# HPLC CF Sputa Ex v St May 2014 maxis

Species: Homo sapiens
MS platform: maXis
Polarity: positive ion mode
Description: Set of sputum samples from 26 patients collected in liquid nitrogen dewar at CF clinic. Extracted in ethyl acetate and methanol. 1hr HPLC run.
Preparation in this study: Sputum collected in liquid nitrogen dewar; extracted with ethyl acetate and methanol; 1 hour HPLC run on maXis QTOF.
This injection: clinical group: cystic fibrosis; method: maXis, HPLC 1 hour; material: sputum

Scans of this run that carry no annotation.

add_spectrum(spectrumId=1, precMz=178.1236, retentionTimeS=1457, ms2=[(89.8721, 45), (116.9302, 42), (121.0076, 45), (122.9553, 98), (134.9444, 42), (136.9964, 49), (139.9492, 40), (140.9627, 55), (147.0300, 51), (148.9603, 40), (166.9665, 42), (169.0119, 45), (174.9731, 100), (175.1238, 48)])

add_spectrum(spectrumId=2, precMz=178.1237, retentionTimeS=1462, ms2=[(70.0741, 43), (114.9752, 36), (115.9519, 46), (122.9158, 39), (122.9461, 56), (138.9551, 100), (140.9598, 76), (145.0768, 41), (149.0258, 50), (156.9588, 40), (158.9536, 39), (158.9711, 38), (159.0965, 43), (174.9796, 38)])

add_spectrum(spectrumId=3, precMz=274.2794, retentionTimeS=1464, ms2=[(118.9755, 8), (190.9599, 8), (195.0287, 8), (198.9298, 9), (199.9344, 10), (212.2369, 18), (216.9442, 20), (228.0686, 8), (230.2496, 22), (234.9543, 15), (247.1257, 8), (256.2661, 100), (257.2684, 9), (258.2694, 10)])

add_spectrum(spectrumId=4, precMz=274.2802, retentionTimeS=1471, ms2=[(158.9761, 4), (160.9724, 3), (198.9357, 6), (212.2389, 22), (213.2413, 5), (216.9388, 6), (228.2299, 9), (230.2504, 23), (231.2492, 4), (234.9509, 3), (256.2644, 100), (257.2675, 31), (258.2686, 4), (272.2574, 3)])

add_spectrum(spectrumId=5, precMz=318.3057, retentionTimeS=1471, ms2=[(150.1149, 4), (205.1327, 3), (212.2366, 7), (213.2357, 2), (256.2647, 100), (257.2670, 20), (258.2708, 7), (300.2965, 6), (301.2929, 2), (302.2910, 2), (318.3019, 17)])

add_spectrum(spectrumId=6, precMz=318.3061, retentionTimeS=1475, ms2=[(132.1021, 2), (146.1174, 2), (150.1097, 2), (212.2376, 7), (230.2463, 3), (256.2650, 100), (257.2671, 18), (258.2707, 3), (300.2913, 4)])

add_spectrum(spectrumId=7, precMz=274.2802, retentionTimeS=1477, ms2=[(114.0096, 3), (122.8674, 3), (140.1418, 3), (166.9974, 4), (185.9321, 3), (190.9548, 3), (198.9310, 7), (212.2391, 16), (213.2383, 4), (228.2294, 5), (230.2470, 42), (256.2643, 100), (257.2668, 22), (258.2705, 6)])

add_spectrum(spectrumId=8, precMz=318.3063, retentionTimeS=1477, ms2=[(132.1017, 2), (212.2388, 9), (256.2653, 100), (257.2685, 18), (300.2918, 8)])

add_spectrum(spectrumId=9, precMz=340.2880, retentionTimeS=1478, ms2=[(128.0273, 82), (128.0678, 82), (158.1425, 80), (160.9757, 80), (161.1094, 92), (163.1006, 95), (168.9689, 80), (174.9923, 85), (200.0394, 80), (201.0521, 82), (224.9086, 92), (226.9529, 85), (298.9158, 100), (324.9934, 80)])

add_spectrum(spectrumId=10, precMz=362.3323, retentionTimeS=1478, ms2=[(132.1031, 17), (146.1181, 13), (212.2391, 15), (213.2388, 4), (233.1067, 3), (238.2533, 6), (239.2807, 3), (256.2645, 95), (257.2681, 13), (258.2706, 5), (300.2899, 100), (301.2949, 28), (302.2953, 3), (344.3207, 3)])

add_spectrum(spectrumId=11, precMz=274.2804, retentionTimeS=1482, ms2=[(151.8133, 2), (160.9881, 2), (166.9947, 3), (198.9331, 4), (210.2231, 4), (212.2382, 36), (213.2425, 7), (230.2478, 38), (231.2540, 6), (234.9517, 4), (238.2551, 4), (256.2651, 100), (257.2665, 25), (257.2995, 4)])

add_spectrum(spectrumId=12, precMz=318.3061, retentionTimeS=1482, ms2=[(132.1026, 2), (146.1163, 4), (150.1145, 2), (212.2377, 9), (230.2486, 4), (256.2649, 100), (257.2676, 19), (258.2728, 4), (300.2902, 9)])

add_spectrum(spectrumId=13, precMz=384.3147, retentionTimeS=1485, ms2=[(156.1364, 3), (166.1862, 2), (171.0428, 2), (178.1222, 17), (179.1241, 6), (183.1502, 4), (204.0120, 3), (205.1323, 100), (206.1360, 12), (231.9101, 2), (247.0505, 2), (295.1892, 2), (357.9460, 2), (384.3099, 71)])

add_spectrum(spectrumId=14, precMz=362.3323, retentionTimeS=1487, ms2=[(132.1029, 19), (133.1054, 4), (146.1192, 20), (147.1219, 3), (212.2375, 9), (213.2430, 2), (238.2555, 7), (256.2647, 44), (257.2690, 6), (300.2909, 100), (301.2943, 16), (302.2969, 5), (362.3271, 16)])

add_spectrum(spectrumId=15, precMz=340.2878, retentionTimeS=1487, ms2=[(138.1298, 73), (160.0661, 76), (168.0989, 66), (178.9879, 73), (198.9665, 100), (201.8885, 63), (205.1335, 63), (219.0193, 63), (233.9374, 78), (241.2285, 70), (241.9640, 78), (246.9038, 65), (254.8781, 72), (301.2545, 69)])

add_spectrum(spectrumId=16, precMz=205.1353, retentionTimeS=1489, ms2=[(120.9560, 100), (123.9557, 53), (132.9674, 45), (138.9816, 46), (140.9789, 49), (143.9480, 59), (152.9545, 46), (153.0652, 47), (156.9792, 55), (160.9755, 55), (164.9453, 47), (166.0709, 46), (177.9956, 53), (188.0609, 47)])

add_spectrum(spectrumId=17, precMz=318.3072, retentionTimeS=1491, ms2=[(132.1032, 3), (146.1182, 2), (212.2381, 5), (256.2650, 100), (257.2682, 15), (300.2890, 6)])

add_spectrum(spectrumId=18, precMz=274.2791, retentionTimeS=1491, ms2=[(106.0944, 11), (133.1120, 12), (134.9465, 16), (149.0281, 11), (183.9092, 18), (198.9264, 26), (212.2411, 39), (216.9464, 12), (230.2475, 17), (234.9441, 14), (234.9645, 17), (256.2651, 100), (257.2725, 16), (259.7515, 11)])

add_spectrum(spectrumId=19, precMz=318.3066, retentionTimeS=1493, ms2=[(132.1020, 2), (146.1173, 5), (212.2374, 7), (256.2650, 100), (257.2674, 17), (258.2694, 2), (300.2914, 7)])

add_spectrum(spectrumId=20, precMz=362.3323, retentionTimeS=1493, ms2=[(132.1034, 14), (146.1183, 23), (147.1192, 3), (183.1505, 2), (212.2390, 8), (238.2540, 5), (239.2576, 2), (256.2639, 38), (257.2673, 4), (300.2915, 100), (301.2937, 15), (302.2977, 4), (344.3179, 3), (362.3270, 26)])

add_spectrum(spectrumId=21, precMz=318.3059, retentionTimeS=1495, ms2=[(132.1044, 3), (146.1182, 3), (205.1294, 3), (210.2253, 2), (212.2386, 8), (213.2426, 4), (230.2527, 3), (256.2648, 100), (257.2671, 19), (258.2730, 5), (300.2908, 9), (301.2919, 2), (318.3014, 26)])

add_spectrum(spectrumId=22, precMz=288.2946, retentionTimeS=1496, ms2=[(125.1013, 28), (131.0038, 25), (132.9743, 39), (136.9335, 30), (140.0386, 26), (153.0308, 27), (186.0702, 26), (189.9362, 27), (198.9294, 25), (227.9033, 30), (228.9792, 25), (236.9333, 25), (242.2536, 27), (288.2907, 100)])

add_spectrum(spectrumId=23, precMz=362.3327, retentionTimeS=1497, ms2=[(132.1026, 13), (146.1183, 17), (212.2380, 11), (238.2554, 7), (256.2630, 3), (300.2913, 100), (301.2939, 20), (302.2939, 4), (362.3279, 20)])

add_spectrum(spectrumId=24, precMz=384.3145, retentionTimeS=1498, ms2=[(84.1051, 3), (156.1400, 4), (176.0195, 4), (176.1224, 3), (178.0328, 3), (178.1204, 22), (179.1280, 3), (183.1563, 3), (204.0128, 5), (205.1320, 99), (206.1358, 16), (294.2413, 3), (311.3599, 3), (384.3092, 100)])

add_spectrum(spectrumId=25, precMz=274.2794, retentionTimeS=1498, ms2=[(129.0529, 17), (146.1079, 28), (148.9432, 18), (158.1048, 24), (159.1204, 28), (172.1211, 25), (185.1275, 26), (198.9315, 32), (212.2368, 100), (216.9377, 29), (234.9524, 26), (236.9455, 18), (256.2642, 34), (274.2757, 37)])

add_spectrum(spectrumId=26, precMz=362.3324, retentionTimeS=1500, ms2=[(132.1033, 15), (146.1170, 23), (147.1208, 3), (194.1438, 3), (212.2364, 8), (238.2552, 7), (239.2618, 2), (256.2625, 6), (300.2906, 100), (301.2945, 16), (302.3011, 2), (362.3289, 18)])

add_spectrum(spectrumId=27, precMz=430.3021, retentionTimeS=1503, ms2=[(50.9137, 28), (122.0289, 29), (149.0183, 27), (149.1373, 30), (159.0429, 26), (209.1392, 28), (228.1476, 29), (239.1849, 36), (244.2646, 97), (245.2671, 36), (270.0962, 27), (277.2113, 26), (284.8846, 34), (428.3421, 100)])

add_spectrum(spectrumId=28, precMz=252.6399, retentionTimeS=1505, ms2=[(98.9560, 51), (133.9067, 43), (156.9716, 47), (165.8171, 44), (167.0379, 80), (180.0760, 75), (181.1208, 45), (187.0912, 54), (194.0881, 42), (195.9133, 44), (198.0752, 46), (206.0455, 48), (216.9360, 100), (234.9394, 72)])

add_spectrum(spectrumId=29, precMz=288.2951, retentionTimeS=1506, ms2=[(74.9638, 47), (120.0971, 49), (123.8943, 45), (126.0949, 48), (156.1432, 44), (159.1176, 46), (160.1012, 51), (161.1344, 65), (166.0811, 47), (180.1188, 52), (203.1220, 50), (205.1391, 50), (244.2643, 100), (270.2793, 80)])

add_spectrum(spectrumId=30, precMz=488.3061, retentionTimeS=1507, ms2=[(157.1032, 1), (158.0823, 1), (209.1333, 2), (227.1416, 3), (310.2710, 2), (319.2417, 1), (337.2535, 4), (412.2859, 3), (413.2679, 12), (414.2702, 5), (470.2892, 10), (471.2892, 6), (486.2566, 2), (488.2988, 100)])

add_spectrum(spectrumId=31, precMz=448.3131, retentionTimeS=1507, ms2=[(133.1040, 43), (147.1178, 46), (185.1296, 41), (187.1213, 47), (199.1523, 46), (213.1633, 87), (225.1632, 60), (227.1866, 49), (229.1614, 42), (266.1794, 54), (300.2892, 85), (319.2408, 100), (337.2560, 67), (388.3413, 51)])

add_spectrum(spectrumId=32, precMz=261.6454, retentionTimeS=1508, ms2=[(137.0584, 23), (138.9870, 32), (143.0856, 23), (157.9673, 26), (167.0692, 23), (177.1106, 22), (178.1201, 35), (188.0854, 23), (196.1353, 28), (198.9231, 27), (205.1329, 100), (215.0908, 24), (227.8882, 22), (236.9494, 33)])

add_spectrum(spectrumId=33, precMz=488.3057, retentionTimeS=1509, ms2=[(158.0823, 1), (213.1650, 1), (227.1460, 1), (319.2418, 2), (337.2512, 3), (338.2554, 2), (412.2843, 3), (413.2678, 10), (414.2720, 4), (452.2771, 1), (470.2873, 11), (471.2936, 3), (486.2517, 2), (488.2991, 100)])

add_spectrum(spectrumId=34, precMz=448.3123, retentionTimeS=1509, ms2=[(121.0972, 35), (133.0992, 33), (160.1188, 42), (171.1149, 34), (209.1328, 62), (212.1265, 34), (213.1623, 39), (227.1474, 46), (241.1633, 40), (266.1755, 44), (319.2381, 100), (337.2462, 57), (338.2568, 38), (412.2841, 49)])

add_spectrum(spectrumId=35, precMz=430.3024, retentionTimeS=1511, ms2=[(147.1132, 29), (158.0807, 56), (183.1165, 27), (185.1365, 30), (197.1335, 26), (209.1344, 42), (213.1724, 28), (244.2655, 100), (245.2647, 27), (246.2689, 27), (255.1774, 28), (295.2520, 25), (337.2569, 54), (428.3372, 28)])

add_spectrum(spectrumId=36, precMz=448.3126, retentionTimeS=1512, ms2=[(157.0969, 51), (158.0844, 48), (173.1366, 45), (209.1324, 76), (211.1452, 57), (213.1601, 95), (225.1610, 46), (227.1424, 61), (229.1593, 53), (235.1492, 61), (266.1742, 59), (319.2435, 100), (337.2468, 61), (412.2864, 89)])

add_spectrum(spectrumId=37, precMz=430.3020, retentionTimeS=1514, ms2=[(145.1057, 38), (157.1059, 44), (158.0818, 58), (185.1317, 62), (199.1460, 100), (209.1313, 40), (213.1618, 75), (227.1353, 53), (239.1805, 55), (244.2687, 84), (245.2689, 73), (255.1796, 40), (319.2350, 59), (337.2523, 48)])

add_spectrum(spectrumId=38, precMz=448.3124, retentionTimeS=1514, ms2=[(145.1026, 69), (157.1032, 49), (158.0815, 55), (201.1347, 57), (201.1685, 59), (209.1343, 90), (213.1605, 51), (225.1675, 53), (227.1411, 63), (227.1812, 100), (319.2395, 88), (337.2513, 87), (338.2548, 63), (412.2808, 77)])

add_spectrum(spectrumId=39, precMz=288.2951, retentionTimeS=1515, ms2=[(114.8943, 31), (134.0747, 28), (136.0608, 34), (157.0904, 29), (160.1237, 28), (172.9384, 27), (177.1095, 38), (199.0755, 32), (222.9591, 29), (226.2554, 46), (232.1339, 26), (242.2407, 29), (244.2620, 29), (270.2771, 100)])

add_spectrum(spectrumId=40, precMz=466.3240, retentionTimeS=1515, ms2=[(147.1173, 17), (158.0817, 29), (199.1490, 38), (209.1333, 47), (211.1479, 26), (213.1645, 42), (227.1432, 59), (227.1805, 33), (241.1954, 18), (319.2426, 71), (320.2455, 18), (337.2538, 100), (338.2552, 30), (412.2849, 66)])

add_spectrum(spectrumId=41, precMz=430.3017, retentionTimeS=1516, ms2=[(157.1036, 50), (158.0813, 42), (159.1155, 44), (163.1091, 41), (199.1480, 81), (209.1327, 91), (223.1640, 47), (227.1432, 70), (231.1292, 55), (244.2634, 100), (265.0756, 42), (320.2391, 99), (326.2413, 47), (337.2509, 69)])

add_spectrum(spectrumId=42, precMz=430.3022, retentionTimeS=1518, ms2=[(120.0775, 22), (121.1059, 15), (133.0981, 19), (143.0819, 18), (162.0671, 19), (195.1229, 16), (213.1711, 32), (227.1442, 31), (244.2650, 100), (245.2713, 19), (251.1248, 25), (279.0895, 15), (319.2408, 24), (337.2468, 28)])

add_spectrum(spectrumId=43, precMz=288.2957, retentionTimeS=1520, ms2=[(131.0822, 10), (148.1362, 7), (160.1264, 6), (170.1183, 7), (196.1465, 7), (218.0022, 7), (226.2534, 22), (227.1935, 8), (228.9453, 7), (244.2650, 43), (245.2681, 8), (270.2797, 100), (271.2830, 17), (272.2787, 7)])

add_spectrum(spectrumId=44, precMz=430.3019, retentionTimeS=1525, ms2=[(145.0997, 49), (153.0603, 21), (198.1455, 22), (209.1314, 24), (227.1464, 23), (227.1872, 29), (244.2615, 100), (245.2635, 37), (256.2671, 21), (282.1374, 22), (295.2412, 24), (319.2477, 30), (332.0750, 20), (337.2460, 38)])

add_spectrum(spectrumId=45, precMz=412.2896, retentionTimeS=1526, ms2=[(129.0688, 43), (134.9166, 45), (139.0145, 44), (158.0814, 55), (162.1482, 48), (169.0722, 44), (175.1447, 48), (184.2102, 45), (204.0128, 100), (209.1267, 62), (213.1966, 42), (231.0993, 48), (283.0365, 44), (337.2505, 67)])

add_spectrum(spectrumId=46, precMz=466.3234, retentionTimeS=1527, ms2=[(158.0819, 33), (159.1165, 19), (199.1492, 33), (209.1331, 49), (211.1490, 18), (213.1645, 44), (227.1441, 55), (227.1801, 30), (241.1958, 19), (295.2441, 22), (319.2426, 74), (337.2538, 100), (338.2554, 23), (412.2859, 69)])

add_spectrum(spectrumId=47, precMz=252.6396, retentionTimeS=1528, ms2=[(107.8735, 68), (125.0923, 77), (133.0568, 68), (151.0863, 80), (156.8299, 68), (157.0851, 65), (167.0537, 74), (168.9221, 67), (181.0968, 69), (215.1782, 76), (216.0921, 98), (223.0543, 65), (232.0994, 100), (244.1071, 95)])

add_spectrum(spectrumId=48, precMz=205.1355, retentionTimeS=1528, ms2=[(72.0790, 45), (79.8760, 52), (120.9560, 100), (123.9474, 57), (124.9404, 49), (135.0760, 62), (140.9128, 75), (142.0718, 43), (143.0856, 54), (154.0788, 47), (166.9587, 45), (169.1006, 48), (171.1260, 57), (174.9211, 54)])

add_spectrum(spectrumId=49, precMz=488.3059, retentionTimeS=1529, ms2=[(159.1165, 1), (213.1675, 1), (227.1436, 2), (310.2687, 1), (319.2395, 3), (337.2532, 4), (338.2580, 2), (412.2856, 4), (413.2679, 11), (414.2696, 3), (470.2877, 11), (471.2942, 4), (486.2522, 3), (488.2988, 100)])

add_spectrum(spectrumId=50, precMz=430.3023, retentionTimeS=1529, ms2=[(157.1022, 30), (158.0788, 26), (159.1195, 18), (185.1271, 17), (185.1338, 26), (199.1500, 22), (209.1350, 35), (213.1651, 39), (236.0716, 26), (239.1777, 18), (241.1637, 21), (244.2650, 100), (245.2684, 30), (337.2515, 31)])

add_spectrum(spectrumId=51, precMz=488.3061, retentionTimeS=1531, ms2=[(158.0813, 1), (209.1330, 2), (227.1431, 2), (310.2738, 1), (319.2447, 3), (337.2528, 6), (338.2596, 2), (412.2850, 5), (413.2688, 13), (414.2713, 3), (470.2886, 10), (471.2899, 3), (486.2501, 3), (488.2997, 100)])

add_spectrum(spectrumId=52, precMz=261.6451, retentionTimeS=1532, ms2=[(117.0196, 20), (145.0738, 21), (154.0533, 20), (159.1166, 46), (177.0657, 21), (178.1220, 60), (194.0859, 22), (197.1210, 21), (205.1328, 100), (206.1329, 26), (214.0206, 21), (216.9388, 26), (226.1237, 21), (245.1571, 20)])

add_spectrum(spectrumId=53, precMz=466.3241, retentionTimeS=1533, ms2=[(158.0817, 33), (159.1176, 16), (199.1491, 32), (209.1334, 44), (211.1486, 25), (213.1643, 36), (225.1657, 15), (227.1435, 52), (227.1797, 25), (319.2431, 65), (320.2459, 15), (337.2532, 100), (338.2566, 22), (412.2848, 62)])

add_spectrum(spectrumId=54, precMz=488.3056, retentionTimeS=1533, ms2=[(199.1492, 1), (209.1342, 2), (227.1430, 1), (310.2720, 4), (319.2423, 2), (337.2523, 4), (338.2584, 2), (412.2849, 3), (413.2680, 12), (414.2682, 3), (470.2870, 11), (471.2904, 2), (486.2547, 2), (488.2991, 100)])

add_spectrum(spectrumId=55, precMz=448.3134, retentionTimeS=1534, ms2=[(157.1008, 41), (186.1177, 35), (209.1324, 100), (211.1472, 41), (213.1635, 58), (227.1450, 43), (227.1792, 58), (240.0911, 65), (241.1873, 37), (258.0999, 36), (263.1562, 36), (266.1727, 37), (319.2450, 58), (337.2505, 84)])

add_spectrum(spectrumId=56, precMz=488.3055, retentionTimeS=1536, ms2=[(199.1530, 8), (205.1309, 5), (209.1325, 6), (310.2727, 100), (311.2732, 19), (337.2551, 6), (395.2516, 4), (412.2872, 6), (413.2674, 52), (414.2747, 12), (414.3253, 4), (470.2867, 43), (471.2869, 15), (486.2550, 6)])

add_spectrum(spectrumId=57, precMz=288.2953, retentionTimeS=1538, ms2=[(49.9603, 5), (158.9861, 7), (201.0651, 5), (226.2539, 36), (227.2591, 5), (242.2504, 5), (243.1468, 5), (243.9847, 5), (244.2644, 41), (245.2674, 6), (252.2657, 5), (270.2796, 100), (271.2837, 25), (271.3131, 7)])

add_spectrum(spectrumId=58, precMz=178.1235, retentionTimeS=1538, ms2=[(116.9238, 45), (119.0469, 52), (122.9621, 53), (132.0541, 45), (133.0775, 43), (134.0910, 46), (135.0968, 55), (136.0785, 67), (154.9182, 41), (158.0998, 54), (158.9585, 45), (158.9786, 45), (159.0952, 100), (174.9789, 39)])

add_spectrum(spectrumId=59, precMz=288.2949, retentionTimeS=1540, ms2=[(134.1141, 6), (144.9662, 7), (165.8866, 5), (203.1250, 5), (226.2562, 15), (227.2585, 7), (230.9432, 5), (244.2642, 21), (244.9580, 5), (253.0244, 5), (263.0856, 5), (270.2804, 65), (271.2792, 9), (288.2917, 100)])

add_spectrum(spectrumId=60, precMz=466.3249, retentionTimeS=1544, ms2=[(133.1004, 27), (147.1202, 27), (158.0784, 100), (159.1169, 27), (199.1481, 33), (209.1299, 34), (213.1628, 36), (227.1751, 43), (229.1613, 39), (282.2798, 37), (295.2440, 37), (337.2516, 46), (412.2832, 29), (413.2918, 28)])
